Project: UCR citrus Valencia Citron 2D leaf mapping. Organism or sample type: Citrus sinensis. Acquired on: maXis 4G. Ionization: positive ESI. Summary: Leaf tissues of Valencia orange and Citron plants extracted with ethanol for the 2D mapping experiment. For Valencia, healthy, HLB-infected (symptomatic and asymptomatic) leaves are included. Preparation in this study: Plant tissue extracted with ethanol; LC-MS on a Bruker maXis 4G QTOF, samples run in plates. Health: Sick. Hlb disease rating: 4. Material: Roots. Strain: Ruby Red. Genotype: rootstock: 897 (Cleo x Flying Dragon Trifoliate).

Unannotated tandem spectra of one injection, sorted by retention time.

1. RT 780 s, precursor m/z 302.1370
strong (>30%): 302.136
medium (5-30%): 280.907 279.911 262.893 261.131 218.090 204.160 195.180 162.909 137.131

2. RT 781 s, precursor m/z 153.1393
strong (>30%): 153.140
medium (5-30%): 135.928 135.091 124.087 124.062 123.065 110.080
weak (<5%): 126.089 111.055 95.020

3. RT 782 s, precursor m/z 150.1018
strong (>30%): 146.969 135.073 108.056 80.949
medium (5-30%): 123.051 110.069

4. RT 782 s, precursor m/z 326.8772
strong (>30%): 279.907 261.895 243.886 228.888 90.977
medium (5-30%): 281.901 263.893 238.878 215.890 210.885

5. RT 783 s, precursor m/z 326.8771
strong (>30%): 279.906 263.889 261.891 158.965 90.974
medium (5-30%): 251.906 235.898 233.897 222.863 184.885

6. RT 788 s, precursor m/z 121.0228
strong (>30%): 112.006 111.021 106.016 82.941

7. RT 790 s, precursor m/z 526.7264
strong (>30%): 190.906
medium (5-30%): 523.599 503.014 392.771 226.946 208.916 191.906 142.939 132.992 107.978

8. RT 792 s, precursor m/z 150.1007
strong (>30%): 150.102
medium (5-30%): 142.061 136.096 133.072 128.010 124.086 110.071 91.056 80.947
weak (<5%): 136.073

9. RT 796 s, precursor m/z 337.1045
strong (>30%): 337.105
weak (<5%): 335.282 335.151 296.343 184.890 179.157 177.084 163.899 153.171 138.075

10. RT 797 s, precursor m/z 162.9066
strong (>30%): 162.908 146.088 144.980 122.103 116.974 110.072 107.069 82.053
medium (5-30%): 145.955 119.971

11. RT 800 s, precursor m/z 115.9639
strong (>30%): 115.963
medium (5-30%): 74.938

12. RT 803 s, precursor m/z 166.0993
strong (>30%): 166.098 124.087
medium (5-30%): 149.080 148.091 143.016 125.081 80.950
weak (<5%): 149.113 126.076 121.077

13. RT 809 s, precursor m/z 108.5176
strong (>30%): 97.011 88.004 82.062

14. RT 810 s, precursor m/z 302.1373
strong (>30%): 302.138
medium (5-30%): 300.228 283.058 272.130 237.036 216.095 197.965 148.937 146.011 97.100

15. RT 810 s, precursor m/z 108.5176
strong (>30%): 98.947 88.008

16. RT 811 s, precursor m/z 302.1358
strong (>30%): 302.136
medium (5-30%): 284.815 255.160 238.973 238.846 223.212 220.904 216.932 161.080 80.947

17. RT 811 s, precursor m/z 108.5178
strong (>30%): 97.010

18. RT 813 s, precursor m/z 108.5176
strong (>30%): 99.511

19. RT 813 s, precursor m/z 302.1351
strong (>30%): 302.136
medium (5-30%): 300.216 300.171 283.165 280.038 259.326 185.118 164.902 113.062 90.053

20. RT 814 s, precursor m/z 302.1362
strong (>30%): 302.134
medium (5-30%): 300.274 249.128 244.078 216.920 176.120 162.909 133.085 90.977 80.946

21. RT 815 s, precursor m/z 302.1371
strong (>30%): 302.139
medium (5-30%): 280.908 277.912 261.894 240.187 202.898 170.030 166.089 107.949 90.978

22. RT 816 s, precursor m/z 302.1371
strong (>30%): 302.137
medium (5-30%): 300.146 298.046 284.184 242.846 198.092 166.097 135.003 90.980 82.949

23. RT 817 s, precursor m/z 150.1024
strong (>30%): 150.100
medium (5-30%): 135.058 109.075 108.059 90.978 82.945 80.947

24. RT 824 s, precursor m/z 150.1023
strong (>30%): 150.105
medium (5-30%): 142.065 133.073 107.964 80.948

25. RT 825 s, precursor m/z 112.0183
strong (>30%): 109.020 107.011 106.016 98.010 97.010
medium (5-30%): 100.011 99.005 89.001 88.004 79.998

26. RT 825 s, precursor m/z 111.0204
strong (>30%): 111.022 109.020 106.016 98.007 97.010 88.005
medium (5-30%): 105.990 103.946 100.010 78.994

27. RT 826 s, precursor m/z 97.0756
strong (>30%): 97.076
weak (<5%): 97.040

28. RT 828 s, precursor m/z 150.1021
strong (>30%): 150.101
medium (5-30%): 134.073 133.075 123.973 123.090 110.083 110.062 108.051 82.946 80.948

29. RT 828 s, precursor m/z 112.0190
strong (>30%): 109.020 107.012 106.014 97.011 88.003
medium (5-30%): 110.017 101.010 100.012 98.012 88.097

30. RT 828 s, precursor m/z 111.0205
strong (>30%): 109.017 107.012 106.016 97.010 88.004
medium (5-30%): 111.022 100.015 98.006 89.001 79.000

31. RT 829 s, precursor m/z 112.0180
strong (>30%): 107.012 106.015 98.008 97.009 88.005
medium (5-30%): 109.016 96.993 89.003 85.031 83.056

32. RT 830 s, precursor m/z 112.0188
strong (>30%): 109.018 107.012 106.015 98.007 97.010 88.006
medium (5-30%): 101.017 100.010 89.003 84.059

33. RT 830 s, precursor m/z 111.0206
strong (>30%): 106.017 97.010
medium (5-30%): 109.017 107.013 106.991 100.017 98.013 88.004 82.049 79.000

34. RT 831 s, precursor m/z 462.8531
strong (>30%): 226.954 158.964 90.974
medium (5-30%): 394.945 393.294 298.859 294.950 178.921 170.963 146.923

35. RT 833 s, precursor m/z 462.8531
strong (>30%): 226.951 158.961
medium (5-30%): 461.322 415.011 326.873 285.035 272.075 227.955 182.892 90.974

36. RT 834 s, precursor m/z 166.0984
strong (>30%): 166.100 125.080 124.085
medium (5-30%): 147.091 137.107 126.075 126.051 125.903 124.058 80.952

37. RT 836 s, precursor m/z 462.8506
strong (>30%): 226.952 158.966
medium (5-30%): 443.440 393.298 333.995 295.336 294.942 208.913 90.975 80.948

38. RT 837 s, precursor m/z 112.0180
strong (>30%): 107.016 106.016 100.014 97.011 88.005
medium (5-30%): 110.014 109.017 101.005 98.007 89.003

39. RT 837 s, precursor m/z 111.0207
strong (>30%): 109.019 106.014 100.015 97.010
medium (5-30%): 107.016 98.001 93.000 90.001 89.003 88.005

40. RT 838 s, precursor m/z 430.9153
strong (>30%): 226.952 90.975
medium (5-30%): 429.278 428.292 389.965 362.911 294.925 227.957 190.907 158.961

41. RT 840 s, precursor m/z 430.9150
strong (>30%): 226.952 158.964 90.977
medium (5-30%): 429.276 428.395 371.117 294.938 222.979 177.975 158.899

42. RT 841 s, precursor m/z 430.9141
strong (>30%): 226.952 158.963 90.977
medium (5-30%): 429.333 407.996 330.826 296.869 284.133 156.093 107.970

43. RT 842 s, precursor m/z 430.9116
strong (>30%): 226.950 158.962 90.975
medium (5-30%): 428.300 365.106 197.976 184.888 175.955 170.015 135.002

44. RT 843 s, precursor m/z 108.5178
strong (>30%): 80.939

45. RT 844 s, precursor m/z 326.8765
strong (>30%): 158.964 90.976
medium (5-30%): 281.897 279.895 263.889 261.895 251.913 243.885 242.848 190.903

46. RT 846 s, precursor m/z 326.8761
strong (>30%): 158.963 90.977
medium (5-30%): 325.332 282.138 261.899 162.066 116.970 106.023 97.101 80.947

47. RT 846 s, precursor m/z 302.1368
strong (>30%): 302.138
medium (5-30%): 259.156 245.108 243.127 208.213 197.084 154.122 149.083 144.995 80.949

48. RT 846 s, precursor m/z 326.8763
strong (>30%): 158.963 90.977
medium (5-30%): 325.336 325.221 281.901 279.904 256.904 233.902 233.873 159.971

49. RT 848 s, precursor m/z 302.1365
strong (>30%): 302.137
medium (5-30%): 300.183 246.162 229.108 216.929 196.164 187.900 185.890 90.976 80.946

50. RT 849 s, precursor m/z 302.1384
strong (>30%): 302.137
medium (5-30%): 300.282 232.913 218.923 216.928 184.983 170.905 132.967 90.976 80.948

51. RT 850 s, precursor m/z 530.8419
strong (>30%): 226.953
medium (5-30%): 487.817 362.932 346.988 227.953 192.903 190.935 190.899 158.964 90.980

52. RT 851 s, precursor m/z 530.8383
strong (>30%): 226.951
medium (5-30%): 457.910 362.929 226.901 195.076 192.946 189.056 168.993 158.964 90.978

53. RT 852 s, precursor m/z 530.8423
strong (>30%): 226.951
medium (5-30%): 399.145 362.923 361.866 360.858 334.128 233.116 226.894 158.964 90.976

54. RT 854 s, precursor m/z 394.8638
strong (>30%): 226.953 158.966 90.975
medium (5-30%): 393.336 393.296 354.994 319.149 227.958 140.069 113.075

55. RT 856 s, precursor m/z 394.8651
strong (>30%): 226.951 158.964 90.977
medium (5-30%): 393.290 393.211 370.853 352.804 229.098 106.949 82.946

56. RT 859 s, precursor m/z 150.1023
strong (>30%): 150.099
medium (5-30%): 135.888 133.077 82.946 80.944

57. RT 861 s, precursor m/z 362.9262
strong (>30%): 226.952 90.977
medium (5-30%): 361.155 158.971
weak (<5%): 361.302 233.004 228.868 179.069 105.035 104.995

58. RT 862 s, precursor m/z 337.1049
strong (>30%): 337.105
weak (<5%): 335.272 335.208 270.985 207.214 200.098 199.025 190.905 132.987 80.949

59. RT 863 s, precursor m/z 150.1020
strong (>30%): 150.099
medium (5-30%): 135.089 135.064 134.064 122.079 109.083 107.082 93.072 82.945 80.946

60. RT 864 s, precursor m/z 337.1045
strong (>30%): 337.105
weak (<5%): 335.264 291.258 204.978 190.885 167.179 158.967 135.002 90.977 83.084

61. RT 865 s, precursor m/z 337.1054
strong (>30%): 337.104
weak (<5%): 335.220 291.745 289.110 252.880 213.100 201.053 135.002 97.104 82.944

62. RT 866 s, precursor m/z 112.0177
strong (>30%): 109.019 100.014 97.010 88.004
medium (5-30%): 110.014 107.013 98.009 89.004

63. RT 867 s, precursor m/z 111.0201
strong (>30%): 106.015 97.008 88.008
medium (5-30%): 100.010 89.001

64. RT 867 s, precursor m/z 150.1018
strong (>30%): 150.101 80.948
medium (5-30%): 133.932 133.072 132.062 123.974 112.066 110.085 109.076 104.992

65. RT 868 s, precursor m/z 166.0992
strong (>30%): 166.100
medium (5-30%): 151.119 149.929 148.090 126.077 125.082 124.088 123.091 108.077 83.058

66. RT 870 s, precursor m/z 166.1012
strong (>30%): 166.102
medium (5-30%): 148.088 126.097 125.082 124.089 120.965 95.896 84.047 83.061 80.947

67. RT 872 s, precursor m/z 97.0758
strong (>30%): 97.076
medium (5-30%): 97.010 96.058

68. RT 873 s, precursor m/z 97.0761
strong (>30%): 97.075
medium (5-30%): 96.068 96.047

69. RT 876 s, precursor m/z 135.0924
strong (>30%): 135.094 123.964 95.060
medium (5-30%): 126.025 124.970 115.964 74.938

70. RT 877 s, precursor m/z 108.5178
strong (>30%): 98.509

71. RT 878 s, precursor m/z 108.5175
strong (>30%): 98.014 97.009

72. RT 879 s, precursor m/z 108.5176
strong (>30%): 106.013 98.012 88.005
medium (5-30%): 105.014 104.016 99.867 99.016 97.010 89.001 79.000

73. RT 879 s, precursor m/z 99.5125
strong (>30%): 97.010 88.005
medium (5-30%): 98.008 96.010
weak (<5%): 96.956 89.051 89.006 88.115 79.003

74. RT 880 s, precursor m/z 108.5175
strong (>30%): 98.013 96.010 87.003
medium (5-30%): 107.017 106.014 105.013 97.011 85.008
weak (<5%): 95.013 88.005

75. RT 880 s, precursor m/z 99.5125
strong (>30%): 97.009 88.004
medium (5-30%): 98.008 96.009 89.002 87.004
weak (<5%): 92.949 89.949 79.000 77.999

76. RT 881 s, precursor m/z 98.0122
strong (>30%): 96.009 88.002 87.004
medium (5-30%): 98.014 90.946 87.980 86.006 78.995 78.001 74.941

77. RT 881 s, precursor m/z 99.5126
strong (>30%): 97.010 96.010 88.004 87.004
medium (5-30%): 98.005 92.947 90.947 89.001
weak (<5%): 78.999 78.002

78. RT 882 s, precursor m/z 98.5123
strong (>30%): 97.009 96.010 87.004
medium (5-30%): 95.974 95.011 89.005 88.023 88.004 77.999

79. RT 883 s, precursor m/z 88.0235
strong (>30%): 86.007 77.997 76.999

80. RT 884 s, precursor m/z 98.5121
strong (>30%): 96.009 87.004
medium (5-30%): 97.010 90.946 88.006 77.999
weak (<5%): 95.012 88.035 81.938 79.003

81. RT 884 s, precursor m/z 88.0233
strong (>30%): 86.004
medium (5-30%): 77.995 77.000

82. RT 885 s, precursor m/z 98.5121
strong (>30%): 96.010 87.005
medium (5-30%): 97.010 95.011
weak (<5%): 95.033 90.945

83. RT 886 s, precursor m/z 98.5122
strong (>30%): 96.009 87.005
medium (5-30%): 97.007 90.944 88.005 86.008
weak (<5%): 95.012 87.985 87.114 77.999

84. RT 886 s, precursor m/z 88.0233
strong (>30%): 86.005 77.999

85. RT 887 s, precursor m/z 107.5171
strong (>30%): 95.010 86.008
medium (5-30%): 104.963 103.955 98.010 97.967 96.011 93.021 87.004

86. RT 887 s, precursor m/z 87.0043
strong (>30%): 87.004
medium (5-30%): 82.999 79.938

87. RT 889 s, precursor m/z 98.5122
strong (>30%): 96.009 87.004
medium (5-30%): 95.011 90.947 86.006
weak (<5%): 97.009 77.999

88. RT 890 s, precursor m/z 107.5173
strong (>30%): 95.011 86.006
medium (5-30%): 104.017 99.010 98.016 96.009 87.003 77.003
weak (<5%): 105.014 78.000

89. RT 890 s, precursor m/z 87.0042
strong (>30%): 87.004 86.006
medium (5-30%): 87.499

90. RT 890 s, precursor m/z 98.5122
strong (>30%): 96.009 87.004
medium (5-30%): 95.012 90.948 77.999
weak (<5%): 97.009 86.008

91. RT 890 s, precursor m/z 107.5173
strong (>30%): 95.012 86.006
medium (5-30%): 105.997 105.015 104.019 98.016 96.013 95.994 87.004 77.003

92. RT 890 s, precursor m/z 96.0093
strong (>30%): 90.948 87.030 87.003

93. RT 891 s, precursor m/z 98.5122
strong (>30%): 96.010 87.004
medium (5-30%): 97.009 95.012 86.007
weak (<5%): 90.948

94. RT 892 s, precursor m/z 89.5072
strong (>30%): 87.004
medium (5-30%): 86.007 77.999

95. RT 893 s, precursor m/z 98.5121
strong (>30%): 96.009 87.004
medium (5-30%): 78.000
weak (<5%): 97.010 95.010 90.947 88.003 86.005

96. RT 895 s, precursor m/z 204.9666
strong (>30%): 204.964 194.982 192.037 186.961 185.055 181.949 172.026 155.976 146.965 126.979

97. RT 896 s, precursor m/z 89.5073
strong (>30%): 87.005
medium (5-30%): 86.006
weak (<5%): 77.998

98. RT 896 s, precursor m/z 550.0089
strong (>30%): 526.993
medium (5-30%): 538.503 527.494 526.493 247.933 151.980 133.969 115.960
weak (<5%): 525.996 321.935

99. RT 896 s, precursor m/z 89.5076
strong (>30%): 87.005
medium (5-30%): 86.007 77.999

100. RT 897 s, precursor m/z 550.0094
strong (>30%): 527.494 526.991
medium (5-30%): 538.509 528.001 526.499 151.978 133.970 115.960
weak (<5%): 538.996 525.990

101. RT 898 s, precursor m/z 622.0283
strong (>30%): 622.027
medium (5-30%): 393.966 351.957 331.954 247.936 245.935 243.941
weak (<5%): 350.975 290.927 289.944

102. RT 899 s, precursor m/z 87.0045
strong (>30%): 87.005
medium (5-30%): 85.008 84.960 78.000 77.001

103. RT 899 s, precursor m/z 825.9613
strong (>30%): 825.967
medium (5-30%): 823.006 693.948 581.936 470.902 469.923 357.903 321.933 263.903 149.952

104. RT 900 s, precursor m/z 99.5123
strong (>30%): 96.010 87.005
medium (5-30%): 78.000
weak (<5%): 97.968 97.010 95.013 90.950 86.008

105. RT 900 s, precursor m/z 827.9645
strong (>30%): 827.964 825.965 263.904
medium (5-30%): 693.942 582.932 581.937 469.919 449.912 337.899 266.887

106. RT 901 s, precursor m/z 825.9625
strong (>30%): 825.964
medium (5-30%): 820.735 740.636 693.943 693.845 337.903 263.903 243.893 185.905 167.946
